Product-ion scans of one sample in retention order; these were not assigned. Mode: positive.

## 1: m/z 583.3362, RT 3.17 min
m=583.330 h=100
m=428.843 h=41
m=297.832 h=27
m=400.860 h=22
m=333.112 h=21
m=506.292 h=20
m=317.956 h=18
m=374.797 h=18
m=516.847 h=18
m=187.914 h=17
m=467.308 h=17
m=296.839 h=16
m=423.780 h=16
m=392.371 h=16
m=370.352 h=15
m=485.802 h=14
m=512.126 h=14
m=429.840 h=14
m=467.996 h=13
m=505.776 h=13
m=560.748 h=13
m=399.871 h=13

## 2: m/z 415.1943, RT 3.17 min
m=392.189 h=100
m=89.060 h=89
m=392.691 h=77
m=189.046 h=54
m=133.086 h=49
m=111.044 h=47
m=233.070 h=47
m=305.158 h=44
m=381.700 h=41
m=277.099 h=32
m=155.072 h=31
m=314.879 h=28
m=309.133 h=28
m=368.863 h=27
m=387.066 h=26
m=341.874 h=23
m=154.078 h=23
m=217.100 h=23
m=332.874 h=23
m=393.209 h=22
m=234.083 h=21
m=396.841 h=21

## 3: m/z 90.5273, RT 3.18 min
m=88.023 h=100
m=79.015 h=14

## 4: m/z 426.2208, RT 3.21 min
m=426.216 h=100
m=396.837 h=16
m=358.369 h=16
m=194.913 h=15
m=424.211 h=15
m=387.037 h=14
m=211.138 h=14
m=339.957 h=13
m=330.210 h=13
m=359.869 h=13
m=313.199 h=13
m=338.911 h=12
m=364.854 h=11
m=370.882 h=11
m=202.102 h=10
m=243.108 h=10
m=408.978 h=10
m=235.194 h=9
m=363.067 h=9
m=126.130 h=9
m=263.060 h=9
m=299.915 h=9

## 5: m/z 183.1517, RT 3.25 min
m=183.149 h=100
m=156.138 h=98
m=100.076 h=14
m=157.145 h=11
m=159.975 h=8
m=162.009 h=8
m=163.963 h=7
m=172.971 h=5
m=141.960 h=4
m=180.031 h=3
m=166.951 h=3
m=97.959 h=3
m=115.968 h=3
m=124.976 h=3
m=115.008 h=3
m=181.105 h=3
m=129.964 h=3
m=125.986 h=2
m=154.117 h=2

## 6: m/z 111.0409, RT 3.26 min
m=88.026 h=100
m=99.013 h=59
m=79.019 h=56
m=85.921 h=9

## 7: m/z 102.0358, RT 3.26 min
m=84.961 h=100
m=88.023 h=96
m=97.033 h=29
m=100.027 h=3

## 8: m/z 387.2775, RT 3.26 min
m=205.132 h=100
m=385.170 h=30
m=370.895 h=29
m=350.866 h=26
m=368.887 h=24
m=385.288 h=22
m=309.928 h=21
m=238.876 h=19
m=206.136 h=17
m=369.894 h=17
m=341.392 h=17
m=263.877 h=16
m=196.088 h=16
m=263.932 h=15
m=260.905 h=14
m=332.859 h=14
m=319.812 h=13
m=233.900 h=13
m=360.085 h=13
m=317.837 h=13
m=310.356 h=13
m=379.033 h=13

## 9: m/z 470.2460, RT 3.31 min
m=470.240 h=100
m=468.232 h=26
m=467.735 h=15
m=467.234 h=14
m=87.044 h=13
m=286.837 h=13
m=468.174 h=12
m=437.400 h=12
m=393.215 h=11
m=450.828 h=11
m=372.340 h=11
m=296.156 h=10
m=292.823 h=10
m=416.119 h=10
m=299.892 h=10
m=375.307 h=9
m=444.850 h=9
m=297.149 h=9
m=191.071 h=8
m=205.096 h=8
m=432.879 h=8
m=157.089 h=8

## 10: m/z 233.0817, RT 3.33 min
m=233.078 h=100
m=198.931 h=65
m=216.946 h=57
m=216.964 h=35
m=134.955 h=31
m=213.913 h=27
m=202.955 h=24
m=181.039 h=24
m=168.061 h=16
m=160.990 h=7

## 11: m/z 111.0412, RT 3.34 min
m=88.024 h=100
m=97.030 h=77
m=99.013 h=49
m=91.028 h=27
m=100.029 h=24
m=79.021 h=22
m=109.039 h=18
m=96.011 h=15
m=101.028 h=14
m=87.006 h=4
m=98.117 h=3
m=97.941 h=2

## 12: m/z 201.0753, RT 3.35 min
m=201.074 h=100
m=184.967 h=17
m=181.990 h=9
m=143.038 h=9
m=182.983 h=8
m=146.964 h=7
m=145.955 h=6
m=183.143 h=6
m=178.981 h=2
m=194.993 h=1
m=189.109 h=1

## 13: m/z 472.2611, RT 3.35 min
m=472.258 h=100
m=470.247 h=8
m=469.248 h=5
m=469.757 h=5
m=133.087 h=4
m=470.758 h=3
m=177.113 h=3
m=461.264 h=3
m=89.060 h=2
m=239.145 h=2
m=447.838 h=1
m=436.173 h=1
m=254.140 h=1
m=232.124 h=1
m=382.212 h=1
m=166.090 h=1
m=386.718 h=1
m=461.774 h=1
m=402.150 h=1
m=468.852 h=1
m=207.065 h=1
m=262.130 h=1

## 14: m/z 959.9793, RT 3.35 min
m=959.970 h=100
m=849.013 h=38
m=157.084 h=33
m=957.982 h=30
m=182.045 h=28
m=956.909 h=27
m=760.224 h=27
m=471.413 h=26
m=912.590 h=24
m=832.315 h=22
m=912.127 h=22
m=923.621 h=22
m=495.019 h=21
m=671.324 h=20
m=885.607 h=20
m=730.682 h=17
m=487.531 h=16
m=752.199 h=16
m=684.342 h=15
m=769.674 h=15
m=881.972 h=14
m=652.892 h=13

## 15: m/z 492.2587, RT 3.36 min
m=492.257 h=100
m=334.867 h=30
m=264.849 h=27
m=379.376 h=24
m=245.878 h=24
m=319.918 h=22
m=307.157 h=22
m=372.767 h=21
m=385.789 h=20
m=405.076 h=20
m=223.933 h=17
m=429.323 h=16
m=391.799 h=16
m=331.139 h=16
m=477.174 h=16
m=272.884 h=16
m=409.210 h=15
m=394.998 h=15
m=486.668 h=15
m=232.939 h=14
m=321.375 h=14
m=190.969 h=14

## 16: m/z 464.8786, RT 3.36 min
m=446.863 h=100
m=464.875 h=99
m=392.835 h=66
m=428.850 h=61
m=448.848 h=54
m=314.848 h=41
m=462.276 h=38
m=368.879 h=38
m=410.841 h=38
m=323.383 h=34
m=350.879 h=33
m=375.812 h=28
m=342.140 h=25
m=441.671 h=25
m=251.990 h=24
m=374.812 h=24
m=391.971 h=23
m=422.347 h=21
m=144.072 h=21
m=397.854 h=21
m=382.776 h=20
m=400.847 h=20

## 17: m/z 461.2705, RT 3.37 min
m=89.061 h=100
m=133.087 h=100
m=177.112 h=68
m=221.136 h=45
m=446.862 h=34
m=175.098 h=27
m=415.146 h=27
m=387.854 h=26
m=210.119 h=25
m=188.103 h=24
m=166.084 h=23
m=283.176 h=23
m=332.852 h=23
m=441.223 h=23
m=459.233 h=23
m=203.061 h=22
m=305.158 h=21
m=428.844 h=21
m=446.537 h=20
m=116.069 h=20
m=442.993 h=19
m=448.547 h=19

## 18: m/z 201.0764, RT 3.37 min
m=201.074 h=100
m=176.984 h=16
m=181.987 h=8
m=182.987 h=7
m=173.928 h=6
m=152.950 h=5
m=144.002 h=5
m=184.968 h=5
m=165.003 h=4
m=129.999 h=4
m=187.959 h=2

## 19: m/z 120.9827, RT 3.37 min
m=84.960 h=100
m=120.981 h=55
m=102.972 h=23
m=103.974 h=5
m=84.932 h=4

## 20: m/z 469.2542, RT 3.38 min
m=469.252 h=100
m=430.852 h=52
m=144.082 h=48
m=441.189 h=47
m=197.084 h=44
m=448.862 h=42
m=89.062 h=41
m=446.848 h=40
m=213.085 h=38
m=457.828 h=37
m=276.155 h=37
m=277.098 h=35
m=248.884 h=33
m=141.093 h=32
m=424.834 h=31
m=442.849 h=31
m=199.097 h=30
m=232.932 h=30
m=221.148 h=29
m=351.385 h=28
m=179.118 h=27
m=133.082 h=26

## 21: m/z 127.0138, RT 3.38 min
m=99.002 h=100
m=107.954 h=90
m=116.002 h=88
m=95.028 h=72
m=109.102 h=69
m=108.989 h=65
m=116.932 h=59
m=89.967 h=54
m=112.977 h=51
m=117.014 h=50
m=105.038 h=20

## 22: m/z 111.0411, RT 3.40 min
m=99.530 h=100
m=90.526 h=59
m=98.515 h=30
m=80.019 h=26
m=100.037 h=25
m=109.038 h=24

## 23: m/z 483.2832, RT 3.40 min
m=89.060 h=100
m=177.114 h=91
m=133.087 h=48
m=464.872 h=39
m=131.071 h=34
m=254.141 h=34
m=188.103 h=31
m=428.860 h=26
m=261.128 h=25
m=232.127 h=24
m=368.893 h=24
m=210.114 h=23
m=327.205 h=21
m=357.136 h=20
m=221.139 h=20
m=446.867 h=19
m=437.231 h=17
m=465.227 h=17
m=447.864 h=16
m=358.879 h=16
m=240.159 h=16
m=166.093 h=15

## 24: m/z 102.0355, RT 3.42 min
m=84.962 h=100
m=97.028 h=27
m=85.091 h=25
m=84.991 h=20
m=95.134 h=4

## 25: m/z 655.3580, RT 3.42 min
m=655.351 h=100
m=652.335 h=22
m=652.850 h=13
m=133.086 h=7
m=653.340 h=4
m=644.367 h=4
m=349.188 h=4
m=233.073 h=3
m=653.397 h=3
m=645.359 h=3
m=653.850 h=3
m=462.805 h=3
m=630.336 h=3
m=277.096 h=3
m=595.325 h=3
m=579.376 h=3
m=484.278 h=3
m=147.042 h=3
m=412.307 h=3
m=89.061 h=2
m=229.046 h=2
m=625.337 h=2

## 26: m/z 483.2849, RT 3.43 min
m=464.886 h=100
m=465.565 h=99
m=89.059 h=87
m=428.857 h=80
m=446.864 h=73
m=455.220 h=72
m=388.912 h=69
m=446.887 h=67
m=352.869 h=65
m=241.945 h=64
m=440.776 h=63
m=439.201 h=58
m=177.118 h=56
m=374.820 h=53
m=368.885 h=53
m=418.912 h=53
m=425.826 h=52
m=455.198 h=51
m=283.171 h=50
m=314.861 h=50
m=449.546 h=50
m=173.076 h=49

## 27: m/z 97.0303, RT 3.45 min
m=78.999 h=100
m=79.050 h=9
m=82.072 h=9

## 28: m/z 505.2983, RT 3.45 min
m=89.060 h=100
m=133.088 h=89
m=177.117 h=54
m=210.113 h=40
m=232.130 h=32
m=221.139 h=30
m=175.097 h=20
m=90.065 h=20
m=472.212 h=19
m=254.143 h=17
m=283.169 h=16
m=303.372 h=13
m=311.986 h=13
m=328.206 h=12
m=310.194 h=12
m=490.845 h=12
m=491.915 h=12
m=420.439 h=11
m=489.902 h=11
m=325.343 h=11
m=241.110 h=11
m=479.241 h=11

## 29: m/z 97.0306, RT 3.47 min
m=78.998 h=100

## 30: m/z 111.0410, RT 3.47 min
m=79.019 h=100
m=91.028 h=96
m=96.009 h=65
m=88.025 h=52
m=87.004 h=42
m=84.960 h=28
m=89.930 h=13
m=92.006 h=7

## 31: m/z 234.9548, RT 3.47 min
m=234.952 h=100
m=198.931 h=31
m=216.940 h=31
m=181.038 h=19
m=187.090 h=19
m=209.071 h=14
m=217.935 h=13
m=219.059 h=10
m=200.925 h=9
m=164.997 h=5
m=134.142 h=4

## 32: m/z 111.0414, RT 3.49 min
m=91.026 h=100
m=79.020 h=82
m=88.023 h=76
m=97.029 h=68
m=99.012 h=61
m=82.012 h=43
m=96.006 h=40
m=109.041 h=37
m=87.003 h=35
m=107.952 h=21
m=91.083 h=4

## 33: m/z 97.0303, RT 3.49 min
m=79.000 h=100

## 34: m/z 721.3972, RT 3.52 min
m=721.391 h=100
m=718.875 h=14
m=718.908 h=13
m=718.386 h=13
m=719.392 h=10
m=133.088 h=8
m=567.400 h=5
m=575.253 h=4
m=283.186 h=4
m=527.287 h=4
m=645.881 h=4
m=197.081 h=4
m=641.539 h=4
m=560.086 h=4
m=391.123 h=3
m=199.147 h=3
m=710.399 h=3
m=636.328 h=3
m=506.841 h=3
m=579.720 h=3
m=646.401 h=3
m=669.502 h=3

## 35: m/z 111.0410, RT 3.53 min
m=97.028 h=100
m=79.019 h=63
m=96.011 h=63
m=98.032 h=52
m=91.027 h=15

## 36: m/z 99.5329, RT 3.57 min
m=97.029 h=100
m=88.025 h=73
m=79.021 h=47
m=91.087 h=4

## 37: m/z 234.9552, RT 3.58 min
m=234.953 h=100
m=216.942 h=26
m=193.945 h=21
m=213.099 h=18
m=198.932 h=14
m=202.947 h=14
m=229.996 h=12
m=190.148 h=11
m=189.044 h=11
m=218.940 h=9
m=207.057 h=9
m=211.986 h=2

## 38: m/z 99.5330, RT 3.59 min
m=97.029 h=100
m=88.024 h=50
m=78.997 h=29
m=79.020 h=10

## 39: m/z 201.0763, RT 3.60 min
m=201.074 h=100
m=184.977 h=12
m=192.961 h=11
m=176.953 h=7
m=172.973 h=7
m=188.125 h=7
m=180.056 h=6
m=183.949 h=6
m=192.089 h=5
m=156.135 h=5
m=194.893 h=5
m=182.978 h=4
m=183.144 h=3
m=127.960 h=1

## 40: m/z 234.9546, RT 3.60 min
m=216.944 h=100
m=191.023 h=63
m=109.060 h=53
m=206.919 h=49
m=219.067 h=42
m=186.923 h=42
m=198.939 h=41
m=189.046 h=39
m=170.962 h=37
m=221.944 h=37
m=199.929 h=34
m=181.975 h=6

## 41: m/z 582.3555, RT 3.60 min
m=177.114 h=100
m=133.089 h=92
m=265.165 h=35
m=89.063 h=32
m=239.147 h=27
m=221.140 h=25
m=567.623 h=25
m=485.298 h=23
m=410.402 h=23
m=462.123 h=23
m=151.104 h=22
m=369.371 h=21
m=368.867 h=21
m=475.441 h=19
m=428.173 h=18
m=575.863 h=18
m=580.268 h=18
m=580.622 h=18
m=243.147 h=18
m=193.113 h=17
m=559.958 h=17
m=309.186 h=17

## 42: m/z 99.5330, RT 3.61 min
m=88.024 h=100
m=97.030 h=56
m=79.001 h=13

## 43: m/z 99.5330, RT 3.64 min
m=97.029 h=100
m=88.021 h=64
m=79.017 h=62
m=81.004 h=28
m=88.045 h=26

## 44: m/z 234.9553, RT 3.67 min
m=234.953 h=100
m=182.941 h=9
m=223.948 h=9
m=172.091 h=8
m=216.940 h=7
m=217.942 h=6
m=221.158 h=6
m=209.066 h=6
m=174.974 h=5
m=165.919 h=5
m=198.952 h=4
m=208.926 h=3
m=225.060 h=3

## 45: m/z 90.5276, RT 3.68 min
m=88.022 h=100
m=90.527 h=49
m=79.018 h=43
m=88.814 h=19

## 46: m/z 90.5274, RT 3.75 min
m=88.024 h=100
m=79.018 h=46

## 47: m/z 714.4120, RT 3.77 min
m=714.404 h=100
m=133.088 h=41
m=177.115 h=27
m=221.140 h=21
m=327.207 h=11
m=711.882 h=11
m=89.059 h=9
m=477.789 h=9
m=494.238 h=8
m=283.170 h=8
m=712.165 h=7
m=685.719 h=7
m=464.849 h=7
m=659.024 h=7
m=661.725 h=7
m=634.835 h=6
m=711.923 h=6
m=171.120 h=6
m=300.111 h=6
m=237.134 h=6
m=117.091 h=6
m=454.814 h=6

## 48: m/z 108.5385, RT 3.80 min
m=90.526 h=100
m=98.513 h=89
m=89.964 h=15

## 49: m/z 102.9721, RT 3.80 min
m=84.961 h=100
m=84.985 h=5

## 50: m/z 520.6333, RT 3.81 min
m=133.086 h=100
m=89.061 h=94
m=177.114 h=42
m=221.138 h=30
m=188.103 h=26
m=210.119 h=24
m=166.089 h=22
m=232.131 h=16
m=498.495 h=15
m=144.078 h=14
m=283.175 h=13
m=507.512 h=12
m=189.045 h=11
m=437.238 h=11
m=481.256 h=10
m=124.081 h=10
m=518.618 h=10
m=265.163 h=9
m=375.198 h=9
m=107.072 h=9
m=218.098 h=8
m=254.143 h=8

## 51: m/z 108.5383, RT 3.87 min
m=99.532 h=100
m=89.962 h=55
m=88.022 h=37
m=87.004 h=34
m=96.540 h=33
m=97.516 h=19
m=98.512 h=7

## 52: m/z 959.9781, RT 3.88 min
m=959.972 h=100
m=936.677 h=42
m=354.859 h=26
m=645.664 h=25
m=711.937 h=24
m=632.701 h=20
m=957.015 h=19
m=244.200 h=19
m=795.678 h=18
m=180.084 h=18
m=646.728 h=17
m=245.015 h=16
m=313.101 h=16
m=950.823 h=16
m=145.109 h=16
m=254.315 h=15
m=949.779 h=15
m=672.877 h=15
m=177.089 h=14
m=585.345 h=14
m=869.796 h=14
m=771.231 h=14

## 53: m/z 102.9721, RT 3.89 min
m=84.961 h=100
m=88.025 h=23
m=102.973 h=18
m=76.981 h=12
m=85.987 h=7
m=97.027 h=7
m=86.001 h=5

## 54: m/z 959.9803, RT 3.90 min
m=959.976 h=100
m=665.577 h=19
m=707.707 h=13
m=499.311 h=12
m=356.161 h=12
m=754.758 h=11
m=717.679 h=11
m=840.091 h=10
m=412.219 h=10
m=925.943 h=10
m=301.110 h=10
m=167.079 h=10
m=193.121 h=9
m=951.462 h=9
m=836.619 h=9
m=784.699 h=9
m=521.169 h=8
m=534.701 h=8
m=596.328 h=8
m=693.979 h=8
m=788.776 h=8
m=452.171 h=8

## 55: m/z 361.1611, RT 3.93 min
m=361.158 h=100
m=343.146 h=22
m=359.206 h=15
m=271.922 h=11
m=340.389 h=11
m=312.869 h=7
m=340.893 h=7
m=344.141 h=7
m=206.966 h=7
m=226.947 h=7
m=244.908 h=7
m=227.898 h=6
m=338.897 h=6
m=332.904 h=6
m=302.106 h=6
m=359.253 h=6
m=161.069 h=6
m=262.843 h=5
m=359.158 h=5
m=316.866 h=5
m=331.188 h=5
m=171.118 h=5

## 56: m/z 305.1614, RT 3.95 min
m=305.157 h=100
m=245.151 h=27
m=246.159 h=12
m=169.072 h=9
m=162.088 h=9
m=269.925 h=8
m=297.046 h=8
m=289.063 h=7
m=173.096 h=6
m=240.885 h=6
m=289.116 h=6
m=180.001 h=5
m=211.063 h=5
m=109.081 h=5
m=188.901 h=5
m=185.157 h=5
m=248.937 h=4
m=271.063 h=4
m=286.918 h=4
m=286.946 h=2
m=293.131 h=2
m=203.108 h=2

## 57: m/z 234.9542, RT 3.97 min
m=234.953 h=100
m=207.051 h=26
m=198.932 h=26
m=182.936 h=15
m=216.939 h=15
m=219.059 h=14
m=157.928 h=14
m=192.951 h=13
m=229.958 h=13
m=209.066 h=11
m=137.066 h=10
m=151.029 h=9
m=222.068 h=5

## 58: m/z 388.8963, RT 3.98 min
m=388.892 h=100
m=370.877 h=87
m=368.887 h=35
m=256.890 h=25
m=274.895 h=25
m=386.878 h=23
m=310.910 h=21
m=354.880 h=21
m=247.105 h=20
m=296.866 h=19
m=321.839 h=19
m=381.005 h=19
m=332.868 h=18
m=350.872 h=17
m=334.858 h=16
m=267.847 h=15
m=321.363 h=15
m=366.844 h=14
m=375.183 h=14
m=370.825 h=14
m=304.341 h=14
m=291.130 h=14

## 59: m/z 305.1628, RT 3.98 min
m=245.150 h=100
m=276.921 h=37
m=283.188 h=33
m=240.935 h=30
m=207.049 h=30
m=205.889 h=27
m=251.085 h=26
m=270.861 h=26
m=303.136 h=25
m=245.253 h=23
m=246.152 h=19
m=222.913 h=16
m=289.838 h=16
m=287.140 h=13
m=267.153 h=8

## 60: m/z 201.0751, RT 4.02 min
m=201.074 h=100
m=156.938 h=14
m=182.952 h=11
m=158.970 h=9
m=182.982 h=8
m=176.982 h=8
m=156.976 h=8
m=184.970 h=8
m=198.000 h=7
m=191.066 h=4

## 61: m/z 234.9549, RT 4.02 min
m=234.955 h=100
m=216.939 h=38
m=175.025 h=28
m=182.940 h=21
m=198.933 h=20
m=217.043 h=20
m=211.946 h=18
m=209.087 h=9

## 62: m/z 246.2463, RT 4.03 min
m=246.243 h=100
m=106.083 h=4
m=205.916 h=4
m=229.221 h=3
m=223.931 h=3
m=227.165 h=3
m=205.134 h=2
m=135.082 h=2
m=212.921 h=2

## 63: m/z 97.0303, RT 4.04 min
m=78.996 h=100
m=87.263 h=33

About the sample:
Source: Homo sapiens
MS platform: maXis
Study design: Skin swabs from healthy women were analysed by LC-MS/MS to study chemical changes on facial skin relevant to a beauty product. Samples come from several skin sites (A and B series, sites 01-03) across panelists and plates, with blanks and a reference personal care product.
Preparation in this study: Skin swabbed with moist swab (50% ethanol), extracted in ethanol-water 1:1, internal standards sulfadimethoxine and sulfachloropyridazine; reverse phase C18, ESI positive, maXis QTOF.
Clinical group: healthy
Extract: ethanol-water 1:1
Method: C18 reverse phase, ESI positive, maXis
Material: facial skin swab
Study: Shiseido skin samples
MassIVE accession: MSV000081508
